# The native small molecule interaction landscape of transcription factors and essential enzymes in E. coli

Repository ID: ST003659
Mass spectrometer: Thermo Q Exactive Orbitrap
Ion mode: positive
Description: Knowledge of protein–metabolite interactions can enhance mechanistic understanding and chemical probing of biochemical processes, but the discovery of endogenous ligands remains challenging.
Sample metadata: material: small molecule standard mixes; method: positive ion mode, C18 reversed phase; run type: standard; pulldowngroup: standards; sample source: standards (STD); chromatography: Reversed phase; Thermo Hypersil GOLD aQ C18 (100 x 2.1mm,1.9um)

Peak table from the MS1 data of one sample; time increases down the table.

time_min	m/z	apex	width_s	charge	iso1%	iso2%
6.75	431.337	7.1e4	52	-	-	-
6.75	409.292	5.6e4	11	-	-	-
6.75	424.330	4.9e4	52	-	-	-
6.77	549.237	1.9e5	6	1	38	-
6.79	362.926	1.2e5	8	-	-	-
6.79	417.321	1.0e5	62	-	-	-
6.79	407.313	6.3e4	31	-	-	-
6.79	339.325	5.1e4	23	-	-	-
6.79	483.368	4.7e4	7	-	-	-
6.79	186.149	4.3e4	103	-	-	-
6.79	287.222	3.3e4	12	-	-	-
6.80	476.329	1.1e5	4	-	-	-
6.80	511.295	1.1e5	6	-	-	-
6.80	688.498	9.6e4	6	-	-	-
6.80	504.357	7.0e4	5	-	-	-
6.80	310.207	4.7e4	15	-	-	-
6.80	523.471	4.6e4	24	-	-	-
6.80	323.293	4.3e4	72	-	-	-
6.80	271.226	3.7e4	9	-	-	-
6.80	221.190	3.7e4	19	-	-	-
6.80	295.115	3.4e4	10	-	-	-
6.82	481.284	1.8e5	5	-	-	-
6.82	403.240	1.5e5	4	-	-	-
6.82	693.454	1.1e5	6	-	-	-
6.82	457.370	4.8e4	17	-	-	-
6.82	297.261	3.9e4	11	-	-	-
6.82	428.363	3.8e4	9	-	-	-
6.82	297.131	3.7e4	11	-	-	-
6.85	334.170	4.3e4	10	-	-	-
6.87	453.356	3.6e4	10	-	-	-
6.89	354.326	5.8e4	53	-	-	-
6.89	314.341	5.6e4	14	-	-	-
6.89	425.410	5.4e4	11	-	-	-
6.89	335.256	3.7e4	10	-	-	-
6.91	435.345	7.4e4	12	-	-	-
6.91	298.310	5.5e4	6	-	-	-
6.91	441.393	4.3e4	5	-	-	-
6.91	309.240	4.3e4	5	-	-	-
6.92	505.423	4.3e4	11	-	-	-
6.92	411.307	4.3e4	60	-	-	-
6.94	437.287	1.7e5	6	-	-	-
6.94	402.243	1.1e5	5	-	-	-
6.94	344.197	5.6e4	7	-	-	-
6.94	516.320	5.5e4	26	-	-	-
6.94	642.306	4.4e4	9	-	-	-
6.94	473.345	4.3e4	13	-	-	-
6.94	505.461	3.8e4	11	-	-	-
6.94	385.203	3.6e4	8	-	-	-
6.94	410.381	3.3e4	7	-	-	-
6.96	623.469	1.9e5	4	1	41	-
6.96	403.250	1.8e5	5	-	-	-
6.96	375.219	1.6e5	6	-	-	-
6.96	407.185	1.4e5	6	-	-	-
6.96	519.438	1.4e5	12	1	35	-
6.96	355.213	1.2e5	8	-	-	-
6.96	337.202	1.1e5	5	-	-	-
6.96	417.211	1.0e5	6	-	-	-
6.96	369.228	8.3e4	5	-	-	-
6.96	366.222	8.2e4	5	-	-	-
6.96	658.292	5.8e4	11	-	-	-
6.97	353.285	1.3e5	65	-	-	-
6.97	243.232	8.6e4	8	-	-	-
6.97	444.253	8.4e4	6	-	-	-
6.97	697.506	7.6e4	6	-	-	-
6.97	489.428	7.5e4	12	-	-	-
6.97	309.131	5.4e4	18	-	-	-
6.97	457.314	4.9e4	31	-	-	-
6.97	531.386	4.7e4	9	-	-	-
6.97	334.307	4.5e4	4	-	-	-
6.97	293.135	4.5e4	28	-	-	-
6.97	295.152	4.4e4	23	-	-	-
6.97	343.172	4.3e4	8	-	-	-
6.97	281.266	4.2e4	16	-	-	-
6.97	251.164	4.2e4	23	-	-	-
6.97	181.049	4.1e4	6	-	-	-
6.97	311.256	4.1e4	34	-	-	-
6.97	391.341	3.4e4	14	-	-	-
6.99	353.323	2.5e5	56	-	-	-
6.99	551.502	6.1e4	17	-	-	-
6.99	525.487	5.0e4	13	-	-	-
6.99	223.133	4.1e4	11	-	-	-
6.99	155.106	4.1e4	12	-	-	-
6.99	341.267	4.0e4	8	-	-	-
6.99	415.341	3.9e4	14	-	-	-
7.01	437.435	2.0e5	11	1	33	-
7.01	383.294	9.0e4	9	-	-	-
7.01	494.350	8.7e4	5	-	-	-
7.01	499.305	6.0e4	4	-	-	-
7.03	397.311	1.5e5	11	-	-	-
7.03	806.507	1.4e5	5	1	55	-
7.03	321.315	1.4e5	6	-	-	-
7.03	623.386	1.1e5	5	-	-	-
7.03	361.328	7.4e4	5	-	-	-
7.03	533.493	4.4e4	11	-	-	-
7.03	207.174	3.8e4	9	-	-	-
7.03	497.423	3.7e4	7	-	-	-
7.04	369.336	1.9e5	6	-	-	-
7.04	626.215	1.3e5	5	-	-	-
7.04	387.347	8.3e4	4	-	-	-
7.04	467.372	6.5e4	8	-	-	-
